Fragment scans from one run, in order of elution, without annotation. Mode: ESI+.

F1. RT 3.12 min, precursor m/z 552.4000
strong (>30%): 184.0729 552.3984
medium (5-30%): 492.3102 511.2000 516.4391 517.3836 517.4478 534.4539
weak (<5%): 125.0034 455.1371 498.4308 499.3666 516.4664 535.3510

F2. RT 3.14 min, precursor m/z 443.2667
strong (>30%): 309.2107 443.2673
medium (5-30%): 323.2260 327.2194 383.2483
weak (<5%): 353.2469

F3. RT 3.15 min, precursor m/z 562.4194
strong (>30%): 217.0179 562.4221
medium (5-30%): 104.1080 218.0222 368.2876
weak (<5%): 184.0775 309.2118 367.2796 502.2737 502.2880 520.2942 521.2446 545.4948

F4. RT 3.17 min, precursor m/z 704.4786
strong (>30%): 704.4770
medium (5-30%): 184.0728 309.2113 323.2267 686.4619
weak (<5%): 123.1141 514.3011 663.4488 663.4742

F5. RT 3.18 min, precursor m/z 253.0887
strong (>30%): 59.0643 116.9688 195.0358
medium (5-30%): 134.9783 253.0891
weak (<5%): 88.9386 114.9535 152.9900

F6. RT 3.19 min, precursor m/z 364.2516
strong (>30%): 323.2262
medium (5-30%): 255.2613 329.2923 341.2336 347.3067
weak (<5%): 71.0880 71.9544 138.1443 170.1094 253.2543 254.2535 322.2141 323.2594 327.2880 328.2891 329.3307 364.2535

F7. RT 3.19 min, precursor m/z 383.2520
strong (>30%): 323.2246
medium (5-30%): 341.2350 383.2556
weak (<5%): 247.2362 309.2127 322.2090 324.2216 324.2485

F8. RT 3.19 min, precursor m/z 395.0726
strong (>30%): 201.0443 395.0742
medium (5-30%): 98.9403 140.9880
weak (<5%): 158.9976 219.0549

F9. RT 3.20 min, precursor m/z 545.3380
strong (>30%): 201.0435 545.3330
medium (5-30%): 140.9869 219.0566 295.2284 321.2476 351.3079 351.3337 444.2686 485.1998
weak (<5%): 158.9961 200.0449 217.0271

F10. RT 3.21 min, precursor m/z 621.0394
strong (>30%): 324.9083 427.0101 603.0415 621.0401
medium (5-30%): 146.8745 166.0205 232.9863 518.9431 602.3591 603.0189
weak (<5%): 148.8918 342.9198 445.0524

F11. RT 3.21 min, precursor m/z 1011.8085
strong (>30%): 667.5155 1011.8087
medium (5-30%): 727.5353
weak (<5%): 309.2091 383.2417 635.4849 653.4910 665.4388 685.5253 1008.6598

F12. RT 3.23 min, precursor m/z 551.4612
strong (>30%): 510.1891 533.4467 551.4684
medium (5-30%): 459.1676 491.3439 515.4487 533.4870
weak (<5%): 195.0343

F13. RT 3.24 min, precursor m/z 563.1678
strong (>30%): 563.1691
medium (5-30%): 117.0099 533.1673
weak (<5%): 117.0316 147.0295 371.1154 451.1490 481.2049 503.2774 507.1064

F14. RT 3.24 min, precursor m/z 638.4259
strong (>30%): 638.4268
medium (5-30%): 59.0638 59.0731 517.2629 518.2679 525.1772 526.1918
weak (<5%): 59.0824 184.0703 504.2410 581.3081

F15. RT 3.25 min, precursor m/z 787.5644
strong (>30%): 184.0715 443.2753 481.2090 503.2051 593.4534 705.4547 705.4990 727.5212
medium (5-30%): 184.0981 195.0356 309.2120 365.2325 481.2182 592.3934 727.4413 727.4661 727.4965 746.4518

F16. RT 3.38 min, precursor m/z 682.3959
strong (>30%): 637.3414 682.3968
medium (5-30%): 59.0648 353.1869 581.2778
weak (<5%): 165.0310 353.2040 525.2168

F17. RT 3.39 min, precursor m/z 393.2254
strong (>30%): 116.9712 149.0243 376.2608
medium (5-30%): 127.0825 148.8899 149.0371 156.0747 167.0306 167.0361 195.0367 217.0176 279.1559
weak (<5%): 115.0770

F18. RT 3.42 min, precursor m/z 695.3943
strong (>30%): 695.3967
medium (5-30%): 580.5331
weak (<5%): 59.0621

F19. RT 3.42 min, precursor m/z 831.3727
strong (>30%): 637.3417 831.3761
medium (5-30%): 116.9690 195.0359 617.9956 619.0139 813.0476
weak (<5%): 442.9820

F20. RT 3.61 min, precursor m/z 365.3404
strong (>30%): 109.1024
medium (5-30%): 67.0565 116.9676 149.0201 180.0767 195.0355 281.2043 282.1407 347.3091
weak (<5%): 55.0634 59.0659 81.0667 165.0939 200.9987 203.0517 244.9933

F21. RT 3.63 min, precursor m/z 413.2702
strong (>30%): 232.9825 293.0042 413.2643
medium (5-30%): 146.8782 148.8918 217.0177 219.0235 219.1154 250.9955 353.0186
weak (<5%): 59.0641 353.0703

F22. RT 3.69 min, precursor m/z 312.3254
strong (>30%): 118.0867 312.3248
medium (5-30%): 256.2666
weak (<5%): 67.0586 88.0771 116.9660 155.0903 168.0650 195.0447 250.9897 254.1102 256.2820 270.1384

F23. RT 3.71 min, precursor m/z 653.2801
strong (>30%): 653.2806
medium (5-30%): 541.1547 597.2177
weak (<5%): 195.0334 273.0583 329.0924 353.0052 409.0681 533.1880 593.3438 636.3154 636.3386 651.1951

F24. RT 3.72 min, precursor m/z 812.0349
strong (>30%): 618.0012 812.0316
medium (5-30%): 441.9864 515.8998 531.9037
weak (<5%): 355.8747 575.9548 780.9932

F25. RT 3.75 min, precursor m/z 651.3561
strong (>30%): 651.3588
medium (5-30%): 353.1833
weak (<5%): 59.0633

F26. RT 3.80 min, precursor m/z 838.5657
strong (>30%): 838.5578
medium (5-30%): 184.0723 820.5462
weak (<5%): 655.5098 740.4770 779.4795 802.5426 835.8532

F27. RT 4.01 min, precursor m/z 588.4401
strong (>30%): 195.0364 588.4366
weak (<5%): 198.1217

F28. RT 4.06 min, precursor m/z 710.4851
strong (>30%): 710.4869
medium (5-30%): 59.0662 184.0679
weak (<5%): 59.0775 195.0347

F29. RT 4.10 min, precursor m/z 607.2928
strong (>30%): 217.0226 413.2687
medium (5-30%): 371.0630 607.3015
weak (<5%): 195.0318

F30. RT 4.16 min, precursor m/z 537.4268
strong (>30%): 195.0325 337.1983
medium (5-30%): 59.0622 59.0704

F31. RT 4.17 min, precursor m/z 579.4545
strong (>30%): 579.4595
medium (5-30%): 561.4915
weak (<5%): 356.0826 385.2252 519.2166 543.4735 544.4836 561.5151

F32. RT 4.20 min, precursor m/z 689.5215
strong (>30%): 184.0715 689.5251
medium (5-30%): 591.5034

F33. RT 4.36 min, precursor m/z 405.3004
strong (>30%): 195.0381
medium (5-30%): 116.9698 149.0155 149.0243 211.0328 257.0369 261.1523 387.0522
weak (<5%): 57.0725 113.0836 113.1369 132.9651

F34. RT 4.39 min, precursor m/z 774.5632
strong (>30%): 756.5525 774.5569
medium (5-30%): 184.0737
weak (<5%): 185.0759 186.0760 754.2075

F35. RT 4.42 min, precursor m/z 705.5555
strong (>30%): 184.0739 705.5545
medium (5-30%): 451.3345 687.5390
weak (<5%): 86.1002 185.0749 369.1755 451.3200 465.3447 465.4205 510.2931 511.2894 511.3133

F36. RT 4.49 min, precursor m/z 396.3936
strong (>30%): 59.0636 149.0241 249.0751
medium (5-30%): 55.0569 71.0870 101.0607 201.0451 295.1972 338.3375 379.2095 379.3048
weak (<5%): 57.0721 95.0978 101.0730 113.1364 119.0679 127.0856 195.0400 201.0520 261.1431 261.1617

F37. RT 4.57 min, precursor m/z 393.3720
strong (>30%): 109.1025 149.0236 393.3755
medium (5-30%): 57.0728 67.0581 71.0888 81.0733 150.0255 151.0246 167.0327 195.0355 199.1483 223.0426 232.9817 267.2649 302.1896 310.1477 376.2605
weak (<5%): 84.0849 115.0802 116.9682 137.1330 180.0822 208.1098 223.0646 261.1491 280.1524 309.1082

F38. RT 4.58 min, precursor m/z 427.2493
strong (>30%): 164.9868 247.0630 427.2527
medium (5-30%): 179.0011 232.9829 233.0011
weak (<5%): 217.0227

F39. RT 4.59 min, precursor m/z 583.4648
strong (>30%): 195.0357 371.0527 583.4664
medium (5-30%): 116.9682 389.0672 565.0857
weak (<5%): 111.0952 134.9803 147.1181 152.9902 165.0865 197.1394 297.1181 310.9972 329.0057 427.3292 479.2263 491.3874 523.3187 523.4010 565.1091

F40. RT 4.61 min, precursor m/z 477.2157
strong (>30%): 279.1139 335.1760 361.0972 417.1599
medium (5-30%): 193.0397 215.1433 223.0506 243.1752 271.2032 305.0359 477.2225
weak (<5%): 57.0739 132.0933 147.0241 159.0802 210.9892 213.1275 213.1650 215.1564 223.0764 231.1714 241.0644 277.1363 281.1370 283.1473 375.9990 417.2133

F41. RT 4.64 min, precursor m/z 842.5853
strong (>30%): 842.5852
medium (5-30%): 184.0721 824.5800
weak (<5%): 125.0016 643.3085 702.4690 742.5010 782.4760

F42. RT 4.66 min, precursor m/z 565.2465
strong (>30%): 509.1857 565.2476
medium (5-30%): 223.0515 271.2055 279.1144 335.1787 371.0546 453.1234
weak (<5%): 57.0745 159.0813 175.0166 193.0415 195.0364 205.0424 213.1626 215.1428 227.0463 241.0621 241.1957 243.1761 297.1230 310.9977 321.0318 329.0119 397.0606

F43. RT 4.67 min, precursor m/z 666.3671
strong (>30%): 621.3096 666.3674
medium (5-30%): 509.1847 565.2466
weak (<5%): 223.0524 271.2069 279.1147 335.1761 433.1548 453.1229

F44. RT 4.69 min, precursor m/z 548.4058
strong (>30%): 548.4056
medium (5-30%): 376.3933 376.4179 394.3985 530.3935 546.6705
weak (<5%): 394.4200 474.3629 513.4111

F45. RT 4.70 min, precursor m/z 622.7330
strong (>30%): 509.1845 510.1878 566.2501
medium (5-30%): 223.0520 224.0549 271.2049 272.2091 279.1142 280.1180 335.1767 336.1812 398.0623 433.1533 434.1567 453.1222 454.1252 565.2466
weak (<5%): 147.1166 159.0805 205.0416 215.1431 216.1463 241.0622 244.9975 297.1261 321.0291 397.0592 620.3416

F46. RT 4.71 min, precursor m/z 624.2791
strong (>30%): 511.1901 512.1927 567.2529 568.2534
medium (5-30%): 216.1477 223.0520 224.0561 225.0574 272.2094 273.2116 279.1160 280.1178 281.1195 282.1206 335.1772 336.1781 337.1830 338.1868 399.0617 435.1608 454.1258 455.1288 456.1296 510.1838 566.2531 622.3462
weak (<5%): 271.2039 436.1671

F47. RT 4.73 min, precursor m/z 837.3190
strong (>30%): 643.2906 837.3178
medium (5-30%): 217.0173
weak (<5%): 777.2560

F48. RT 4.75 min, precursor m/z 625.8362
strong (>30%): 565.2397 565.2529
medium (5-30%): 104.1093 335.1842 509.1939 513.1965 569.2584

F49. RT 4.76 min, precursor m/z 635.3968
strong (>30%): 217.0205 441.2770 635.4022
medium (5-30%): 383.3066 441.3262

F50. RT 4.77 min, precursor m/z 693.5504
strong (>30%): 184.0740 693.5460
medium (5-30%): 185.0771 621.3099
weak (<5%): 73.0771 125.0022 185.0929 186.0780 453.1137 509.1701 565.2369 578.5243 633.4144 675.5115 691.3610 691.4315

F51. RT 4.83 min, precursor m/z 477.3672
strong (>30%): 59.0622 116.9683 405.2303
medium (5-30%): 59.0731

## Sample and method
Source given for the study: Homo sapiens/Rattus norvegicus
Study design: Plasma from obese breast cancer survivors in a clinical weight loss study (low carbohydrate or low fat diet) was profiled by LC-MS, alongside rat plasma and mammary fat pad tissue from a parallel weight loss model.
Method: QTOF positive mode
Title: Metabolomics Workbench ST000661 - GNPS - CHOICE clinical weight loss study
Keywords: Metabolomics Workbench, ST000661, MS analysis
